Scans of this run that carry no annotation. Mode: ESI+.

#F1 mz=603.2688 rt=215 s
209.0488 <2>;
227.0588 <44>;
228.0627 <5>;
245.0699 <40>;
246.0723 <5>;
263.0801 <23>;
264.0840 <2>;
415.1638 <100>;
416.1671 <19>;
417.1694 <4>;
433.1741 <2>

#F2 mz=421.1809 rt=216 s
107.0474 <9>;
140.0712 <8>;
167.0681 <17>;
173.0603 <18>;
205.0810 <8>;
217.0874 <18>;
233.0761 <100>;
234.0429 <9>;
234.0819 <16>;
251.0850 <10>;
304.1891 <9>;
383.1649 <39>;
419.2126 <9>;
421.1854 <12>

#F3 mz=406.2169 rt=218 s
86.0926 <4>;
105.0329 <7>;
149.0568 <6>;
160.1039 <4>;
175.0873 <4>;
177.1101 <8>;
233.0728 <6>;
317.1418 <5>;
331.1674 <4>;
389.1903 <6>;
391.2082 <8>;
404.2134 <7>;
406.2179 <100>

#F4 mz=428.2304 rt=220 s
89.0594 <2>;
133.0846 <3>;
145.0148 <1>;
177.1122 <2>;
189.0452 <1>;
196.0876 <1>;
233.0771 <1>;
251.0780 <1>;
277.0914 <2>;
425.2238 <3>;
425.7283 <2>;
426.2173 <2>;
426.2504 <2>;
428.2293 <100>

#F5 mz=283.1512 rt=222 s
84.0812 <6>;
159.1147 <4>;
167.0325 <12>;
172.0650 <5>;
181.0501 <5>;
226.1786 <5>;
263.1775 <5>;
281.1383 <7>;
281.1785 <9>;
281.2127 <5>;
283.1515 <100>

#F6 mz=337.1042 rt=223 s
103.0533 <6>;
120.0811 <8>;
130.0649 <100>;
131.0508 <6>;
131.0669 <14>;
146.0962 <11>;
176.0700 <59>;
177.0724 <6>;
221.1658 <4>;
239.1391 <5>;
321.2170 <13>;
335.1479 <7>;
335.1838 <11>;
337.1024 <28>

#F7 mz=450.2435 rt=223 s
89.0591 <3>;
128.1434 <2>;
139.0507 <2>;
149.0623 <2>;
230.1406 <2>;
233.0774 <4>;
258.1371 <2>;
262.1227 <2>;
433.2660 <2>;
447.2417 <3>;
447.7374 <3>;
448.1970 <2>;
448.2340 <4>;
450.2422 <100>

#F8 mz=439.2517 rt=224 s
105.0333 <4>;
133.0862 <7>;
160.9901 <4>;
177.1128 <7>;
216.1236 <4>;
231.0961 <6>;
233.0778 <100>;
234.0810 <9>;
247.0798 <4>;
436.2270 <4>;
437.2444 <17>

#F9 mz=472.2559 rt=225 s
105.0333 <17>;
149.0592 <80>;
150.0631 <5>;
194.9743 <9>;
220.9889 <14>;
233.0779 <14>;
238.9986 <11>;
261.1096 <15>;
263.1251 <5>;
265.0149 <24>;
265.1420 <6>;
283.0275 <15>;
297.9911 <4>;
472.2555 <100>

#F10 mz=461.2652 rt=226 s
105.0327 <100>;
145.0167 <7>;
149.0583 <12>;
160.9900 <11>;
179.0010 <12>;
195.0130 <6>;
211.0339 <34>;
229.0446 <26>;
230.0709 <8>;
233.0785 <8>;
249.0449 <8>;
255.0599 <30>;
267.0533 <19>;
273.0720 <16>

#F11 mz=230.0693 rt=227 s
77.0384 <10>;
100.9910 <9>;
105.0332 <85>;
116.9997 <5>;
145.0169 <9>;
147.9823 <14>;
149.0590 <32>;
160.9902 <100>;
161.9938 <6>;
165.9925 <7>;
179.0010 <64>;
180.0043 <4>;
197.0115 <32>;
215.0226 <11>

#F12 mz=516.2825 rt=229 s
89.0593 <1>;
133.0855 <1>;
144.0766 <1>;
233.0788 <1>;
277.1069 <1>;
289.1359 <1>;
305.1373 <2>;
306.1400 <1>;
307.1516 <1>;
307.1880 <2>;
513.2707 <2>;
513.7753 <1>;
514.2766 <1>;
516.2818 <100>

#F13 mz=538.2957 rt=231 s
89.0602 <1>;
133.0858 <1>;
177.1108 <1>;
233.0754 <1>;
337.1016 <1>;
535.2849 <2>;
535.7888 <1>;
536.2948 <1>;
538.2950 <100>

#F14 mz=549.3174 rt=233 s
89.0595 <30>;
133.0856 <42>;
134.0859 <4>;
144.0761 <22>;
166.0897 <8>;
177.1121 <24>;
178.1159 <5>;
221.1357 <8>;
233.0778 <10>;
331.1756 <5>;
337.1034 <100>;
338.1063 <19>;
546.2841 <8>;
547.2476 <8>

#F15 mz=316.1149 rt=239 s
98.9753 <8>;
105.0332 <36>;
107.0480 <22>;
120.0809 <10>;
124.9907 <5>;
133.0602 <6>;
149.0591 <100>;
150.0613 <7>;
158.9966 <7>;
182.9954 <7>;
233.0768 <19>;
249.0285 <5>;
249.0807 <8>;
316.1165 <6>

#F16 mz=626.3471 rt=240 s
89.0591 <6>;
102.0665 <3>;
124.0802 <3>;
133.0853 <6>;
177.1142 <3>;
316.1140 <3>;
478.9890 <4>;
541.0084 <9>;
542.0121 <3>;
559.0225 <3>;
622.0270 <6>;
623.0316 <100>;
624.0331 <24>;
626.3477 <50>

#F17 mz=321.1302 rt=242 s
97.0652 <5>;
105.0316 <5>;
123.0433 <4>;
131.0839 <3>;
149.0576 <3>;
163.1243 <4>;
211.0628 <4>;
216.1180 <3>;
222.1448 <4>;
229.0780 <6>;
302.2102 <3>;
321.1290 <100>

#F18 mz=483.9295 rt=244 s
133.0850 <11>;
144.0767 <6>;
149.0594 <7>;
150.0896 <7>;
160.0440 <8>;
177.1100 <8>;
233.0717 <9>;
463.2478 <6>;
465.2729 <10>;
481.2243 <8>;
481.2821 <20>;
481.9237 <17>;
482.2588 <21>;
483.9283 <100>

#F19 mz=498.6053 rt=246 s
133.0855 <6>;
144.0774 <9>;
149.0628 <5>;
189.0459 <7>;
233.0754 <9>;
261.1106 <5>;
287.1271 <5>;
289.1395 <9>;
291.1553 <4>;
415.3403 <9>;
496.2310 <8>;
496.5973 <20>;
496.9384 <12>;
498.6028 <100>

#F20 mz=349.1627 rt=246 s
72.0815 <14>;
93.0696 <17>;
105.0321 <18>;
145.1001 <19>;
149.0585 <58>;
153.0919 <28>;
176.1454 <15>;
207.0950 <21>;
232.1321 <15>;
251.1298 <19>;
332.2044 <15>;
347.1455 <19>;
347.1852 <43>;
349.1602 <100>

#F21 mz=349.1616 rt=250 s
127.0538 <1>;
136.0775 <2>;
141.0880 <1>;
164.0707 <2>;
218.1145 <2>;
261.1078 <4>;
331.1901 <2>;
333.2007 <6>;
347.1853 <4>;
347.2339 <3>;
349.1611 <100>

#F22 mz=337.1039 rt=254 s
120.0790 <2>;
130.0630 <4>;
176.0696 <3>;
335.1825 <100>;
337.1027 <10>

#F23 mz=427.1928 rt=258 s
97.1009 <4>;
114.0644 <3>;
119.0850 <3>;
135.0803 <5>;
153.0916 <3>;
175.1117 <3>;
209.0773 <6>;
213.0407 <4>;
255.0927 <4>;
351.2129 <4>;
381.1866 <3>;
425.2133 <100>;
425.2801 <4>;
427.1933 <15>

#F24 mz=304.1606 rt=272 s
105.0335 <51>;
160.9908 <100>;
173.0492 <15>;
179.0017 <55>;
197.0103 <24>;
211.0625 <31>;
215.0226 <13>;
229.0739 <24>;
235.0971 <12>;
251.0938 <35>;
252.0988 <11>;
269.1039 <28>;
287.1161 <12>;
295.0828 <16>

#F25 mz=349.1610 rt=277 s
86.0953 <4>;
107.0844 <5>;
137.0233 <17>;
149.0578 <12>;
165.1265 <4>;
181.0480 <20>;
233.0778 <8>;
235.0914 <4>;
330.2412 <5>;
332.2567 <5>;
347.1453 <10>;
347.1782 <15>;
347.2690 <6>;
349.1599 <100>

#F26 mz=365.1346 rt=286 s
99.0797 <7>;
105.0342 <9>;
136.1119 <6>;
204.1757 <6>;
233.1169 <6>;
276.1898 <8>;
294.2397 <10>;
346.2728 <100>;
347.2751 <37>;
348.2497 <8>;
348.2818 <7>;
363.1758 <10>;
363.2121 <15>;
365.1351 <22>

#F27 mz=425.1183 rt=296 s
105.0335 <6>;
120.0788 <2>;
121.0660 <2>;
135.1118 <4>;
149.0591 <3>;
159.0914 <2>;
163.0736 <12>;
233.0786 <4>;
254.1691 <3>;
406.3254 <3>;
422.3011 <3>;
423.2375 <5>;
423.3187 <6>;
425.1200 <100>

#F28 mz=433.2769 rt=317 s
79.0545 <2>;
121.0384 <4>;
133.0648 <5>;
135.1154 <2>;
137.0453 <100>;
138.0459 <4>;
139.0491 <16>;
279.2307 <2>;
335.1877 <2>;
353.1984 <2>;
415.2620 <7>;
416.2701 <3>;
431.2631 <5>

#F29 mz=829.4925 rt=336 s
159.0909 <37>;
231.1471 <13>;
300.1681 <20>;
387.2004 <22>;
399.2350 <24>;
453.2503 <17>;
482.2711 <12>;
500.2841 <21>;
599.3503 <26>;
629.3703 <12>;
811.4846 <13>;
812.4720 <24>;
827.3613 <34>;
829.4910 <100>

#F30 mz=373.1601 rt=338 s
85.0287 <3>;
111.0805 <4>;
121.0254 <4>;
179.0666 <5>;
227.0555 <3>;
371.2701 <19>;
373.1603 <100>

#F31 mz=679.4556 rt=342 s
163.0748 <3>;
335.2148 <3>;
337.1016 <7>;
337.2342 <3>;
363.1193 <6>;
364.1233 <2>;
365.1331 <13>;
365.1913 <4>;
366.1361 <3>;
381.1308 <6>;
415.2797 <5>;
677.3882 <3>;
677.4504 <5>;
679.4560 <100>

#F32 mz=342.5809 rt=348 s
105.0328 <100>;
106.0377 <9>;
149.0587 <80>;
150.0629 <8>;
163.0725 <7>;
176.9983 <9>;
194.9720 <8>;
196.9522 <8>;
204.9671 <10>;
212.9837 <11>;
220.9874 <13>;
238.9976 <11>;
265.0132 <13>;
283.0238 <9>

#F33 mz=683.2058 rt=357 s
233.0764 <100>;
234.0796 <13>;
337.1035 <8>;
338.1045 <4>;
353.0980 <75>;
354.1005 <13>;
365.1330 <9>;
366.1358 <5>;
367.1130 <3>;
369.0631 <5>;
371.1617 <2>;
387.0725 <7>

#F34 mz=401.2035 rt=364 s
145.1027 <4>;
149.0571 <7>;
160.9898 <6>;
179.0011 <4>;
197.0123 <4>;
271.0676 <10>;
289.0764 <7>;
293.1733 <4>;
296.2960 <13>;
311.1869 <5>;
312.1971 <4>;
345.1397 <28>;
346.1436 <4>;
401.2037 <100>

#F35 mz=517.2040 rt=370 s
105.0325 <18>;
113.0606 <5>;
149.0585 <100>;
150.0612 <12>;
184.0694 <7>;
193.0873 <5>;
233.0755 <18>;
459.2426 <7>;
498.3710 <3>;
514.2798 <4>;
514.3484 <4>;
514.3771 <5>;
515.2977 <8>;
515.3538 <10>

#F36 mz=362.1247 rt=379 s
105.0323 <100>;
106.0363 <18>;
119.0846 <15>;
153.0119 <12>;
163.0722 <76>;
164.0756 <14>;
178.9993 <13>;
279.1152 <19>

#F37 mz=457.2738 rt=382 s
135.1151 <1>;
136.9200 <6>;
154.9309 <3>;
172.9396 <1>;
313.1630 <2>;
333.1396 <5>;
351.1496 <2>;
369.1596 <3>;
369.2225 <1>;
371.1614 <1>;
387.1699 <1>;
454.1888 <7>;
455.1907 <3>;
457.2733 <100>

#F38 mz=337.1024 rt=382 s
142.9375 <24>;
319.1938 <14>;
335.2167 <27>;
337.1016 <100>

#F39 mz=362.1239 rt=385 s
77.0379 <2>;
105.0321 <100>;
106.0354 <8>;
160.9891 <30>;
161.9925 <2>;
163.0737 <47>;
164.0770 <5>;
178.9998 <22>;
197.0101 <10>;
215.0201 <3>;
243.0963 <9>;
341.0655 <2>

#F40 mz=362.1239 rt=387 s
77.0378 <2>;
105.0322 <100>;
106.0361 <9>;
160.9894 <31>;
161.9909 <3>;
163.0738 <54>;
164.0775 <5>;
179.0000 <23>;
180.0026 <2>;
197.0105 <11>;
215.0211 <4>;
243.0963 <10>

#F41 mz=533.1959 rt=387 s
105.0323 <85>;
149.0581 <8>;
160.9892 <16>;
163.0736 <100>;
164.0773 <11>;
178.9998 <11>;
301.1060 <21>;
362.1234 <43>;
381.0976 <39>;
382.1016 <10>;
399.1083 <27>;
503.1333 <79>;
504.1365 <26>;
521.1436 <11>

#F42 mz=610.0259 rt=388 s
89.0587 <3>;
102.0666 <1>;
121.0635 <2>;
133.0852 <5>;
166.0890 <2>;
177.1109 <3>;
247.2048 <3>;
363.1736 <1>;
407.2021 <2>;
451.2253 <2>;
495.2568 <1>;
608.0135 <16>;
608.3491 <14>;
610.0200 <100>

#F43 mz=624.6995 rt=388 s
393.9694 <3>;
475.9911 <2>;
477.9871 <4>;
540.0030 <12>;
558.0155 <4>;
622.0255 <100>;
623.0283 <21>;
624.6945 <15>

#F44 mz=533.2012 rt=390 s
105.0333 <81>;
160.9911 <13>;
163.0754 <88>;
164.0788 <11>;
179.0019 <10>;
283.0283 <7>;
301.1086 <25>;
362.1276 <51>;
381.1019 <41>;
382.1064 <9>;
399.1121 <32>;
503.1385 <100>;
504.1422 <30>;
521.1487 <17>

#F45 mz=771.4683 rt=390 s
89.0598 <2>;
121.0648 <1>;
124.0809 <1>;
133.0858 <4>;
165.0912 <1>;
177.1122 <2>;
247.2057 <2>;
291.2327 <2>;
365.1359 <2>;
427.1071 <3>;
768.4529 <3>;
768.9568 <3>;
769.4573 <2>;
771.4619 <100>

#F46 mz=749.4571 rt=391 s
89.0603 <2>;
102.0682 <1>;
121.0654 <1>;
124.0820 <1>;
133.0868 <3>;
147.0816 <1>;
165.0921 <1>;
177.1136 <2>;
247.2078 <1>;
291.2342 <1>;
746.4443 <2>;
746.9482 <2>;
747.4498 <1>;
749.4537 <100>

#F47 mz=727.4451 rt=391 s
89.0600 <2>;
102.0684 <1>;
121.0655 <1>;
124.0813 <1>;
133.0865 <3>;
155.1004 <1>;
165.0926 <1>;
177.1132 <2>;
247.2072 <2>;
291.2343 <1>;
724.4322 <2>;
724.9343 <1>;
725.4388 <1>;
727.4401 <100>

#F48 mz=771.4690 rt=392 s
89.0600 <1>;
133.0867 <2>;
177.1134 <1>;
247.2068 <1>;
291.2338 <1>;
768.4614 <1>;
768.9603 <1>;
769.4672 <1>;
771.4669 <100>

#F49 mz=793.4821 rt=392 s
89.0607 <1>;
121.0653 <1>;
133.0869 <3>;
177.1140 <1>;
247.2083 <1>;
291.2335 <1>;
727.4443 <1>;
727.9507 <1>;
749.4547 <1>;
749.9523 <1>;
790.4717 <2>;
790.9748 <1>;
791.4728 <1>;
793.4810 <100>

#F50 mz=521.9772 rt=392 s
89.0602 <8>;
121.0655 <5>;
133.0871 <7>;
233.0721 <4>;
277.0997 <2>;
375.2035 <2>;
407.2086 <3>;
419.2306 <2>;
451.2339 <4>;
495.2605 <3>;
519.3792 <6>;
519.9686 <35>;
520.3025 <26>;
521.9743 <100>

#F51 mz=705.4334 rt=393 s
89.0608 <1>;
121.0661 <1>;
124.0821 <1>;
133.0877 <2>;
177.1145 <1>;
247.2093 <1>;
291.2361 <1>;
365.1411 <6>;
366.1449 <1>;
662.3771 <1>;
702.4220 <1>;
702.9237 <1>;
703.4271 <1>;
705.4315 <100>

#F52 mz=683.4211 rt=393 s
89.0608 <1>;
102.0687 <1>;
121.0658 <1>;
133.0879 <2>;
165.0931 <1>;
177.1146 <1>;
247.2088 <1>;
291.2351 <1>;
640.3641 <1>;
680.4094 <2>;
680.9108 <1>;
681.4138 <1>;
683.4182 <100>

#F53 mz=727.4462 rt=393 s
89.0610 <1>;
133.0872 <2>;
177.1149 <1>;
247.2096 <1>;
291.2356 <1>;
724.4368 <2>;
724.9390 <1>;
725.4415 <1>;
727.4451 <100>

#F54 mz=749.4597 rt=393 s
89.0605 <1>;
133.0876 <2>;
149.0978 <1>;
177.1151 <1>;
247.2087 <1>;
291.2363 <1>;
683.4173 <1>;
683.9166 <1>;
705.4313 <1>;
705.9362 <1>;
746.4491 <1>;
746.9495 <1>;
747.4634 <1>;
749.4578 <100>

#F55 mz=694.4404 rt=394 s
89.0604 <19>;
133.0874 <28>;
144.0784 <18>;
177.1145 <17>;
247.2095 <17>;
407.2089 <18>;
451.2357 <19>;
661.4050 <100>;
661.9068 <75>;
662.4078 <34>;
669.3873 <21>;
669.8876 <18>;
691.4068 <24>;
691.9092 <15>

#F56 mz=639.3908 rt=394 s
89.0607 <1>;
121.0657 <1>;
133.0871 <2>;
177.1139 <1>;
247.2076 <1>;
291.2350 <1>;
596.3350 <1>;
636.3797 <2>;
636.8827 <1>;
637.3818 <1>;
639.3893 <100>

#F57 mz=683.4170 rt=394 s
89.0607 <1>;
121.0665 <1>;
133.0870 <2>;
177.1139 <1>;
247.2077 <1>;
291.2361 <1>;
365.1408 <1>;
680.4057 <2>;
680.9106 <1>;
681.4145 <1>;
683.4160 <100>

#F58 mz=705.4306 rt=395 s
89.0610 <1>;
121.0646 <1>;
133.0868 <2>;
177.1137 <1>;
247.2076 <1>;
291.2350 <1>;
365.1403 <10>;
366.1428 <2>;
639.3889 <1>;
639.8868 <1>;
702.4205 <1>;
702.9225 <1>;
703.4225 <1>;
705.4292 <100>

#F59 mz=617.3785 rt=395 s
89.0609 <1>;
121.0658 <1>;
133.0873 <2>;
177.1137 <1>;
247.2083 <1>;
321.2426 <1>;
540.0131 <1>;
574.3213 <1>;
614.3668 <2>;
614.8674 <1>;
615.3704 <1>;
617.3757 <100>

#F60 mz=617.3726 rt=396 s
89.0600 <1>;
121.0646 <1>;
133.0866 <1>;
177.1141 <1>;
247.2067 <1>;
321.2407 <1>;
477.9907 <1>;
540.0094 <2>;
558.0193 <1>;
614.3637 <2>;
614.6983 <1>;
614.8649 <1>;
615.3669 <1>;
617.3719 <100>

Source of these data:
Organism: Homo sapiens
Mass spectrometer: maXis
This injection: clinical group: pregnant; material: rectal swab; treatment: before probiotic supplement; method: C18 RP-UHPLC, positive, Bruker maXis Impact
Dataset: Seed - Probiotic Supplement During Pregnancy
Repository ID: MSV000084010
